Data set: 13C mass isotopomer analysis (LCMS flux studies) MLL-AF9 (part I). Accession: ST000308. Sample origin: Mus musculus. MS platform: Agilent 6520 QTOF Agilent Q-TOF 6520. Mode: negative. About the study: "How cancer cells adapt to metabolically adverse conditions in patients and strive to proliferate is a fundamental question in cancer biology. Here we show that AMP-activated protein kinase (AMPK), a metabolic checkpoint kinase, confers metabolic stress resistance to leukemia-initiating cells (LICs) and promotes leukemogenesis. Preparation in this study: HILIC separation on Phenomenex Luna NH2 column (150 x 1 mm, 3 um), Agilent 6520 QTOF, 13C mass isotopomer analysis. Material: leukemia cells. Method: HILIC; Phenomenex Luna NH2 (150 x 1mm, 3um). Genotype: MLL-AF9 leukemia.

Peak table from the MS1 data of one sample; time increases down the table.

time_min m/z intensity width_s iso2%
8.27 982.570 4.9e3 26 -
8.27 217.117 4.3e3 27 -
8.27 829.587 4.2e3 147 -
8.27 962.577 1.5e3 30 -
8.29 301.038 4.8e3 13 -
8.29 302.037 3.4e3 14 -
8.29 218.079 3.0e3 9 -
8.29 309.081 2.6e3 33 -
8.29 442.222 2.3e3 21 -
8.29 958.571 2.1e3 27 -
8.29 636.528 2.0e3 30 -
8.30 933.552 5.4e3 27 42
8.30 873.570 4.8e3 33 35
8.30 295.039 1.8e3 14 -
8.30 150.994 1.3e3 15 -
8.30 842.583 1.3e3 29 -
8.32 293.036 2.8e3 13 -
8.32 786.522 1.8e3 67 -
8.34 300.994 4.7e3 16 -
8.34 148.990 3.6e3 21 -
8.34 734.504 1.9e3 17 -
8.34 633.518 1.8e3 24 -
8.34 130.989 1.3e3 30 -
8.35 634.521 5.7e3 27 -
8.35 285.097 2.1e3 35 -
8.35 817.582 1.2e3 11 -
8.37 218.075 2.8e3 13 -
8.37 465.154 2.7e3 21 -
8.37 274.049 1.5e3 5 -
8.37 280.981 1.5e3 22 -
8.37 778.920 1.4e3 29 -
8.39 943.509 1.9e3 61 -
8.40 215.072 3.3e3 15 -
8.40 444.243 1.5e3 16 -
8.42 626.535 5.9e3 23 38
8.42 495.187 2.9e3 22 -
8.44 838.525 2.3e3 10 -
8.44 117.028 1.4e3 22 -
8.44 173.090 1.3e3 16 -
8.44 932.555 1.3e3 30 -
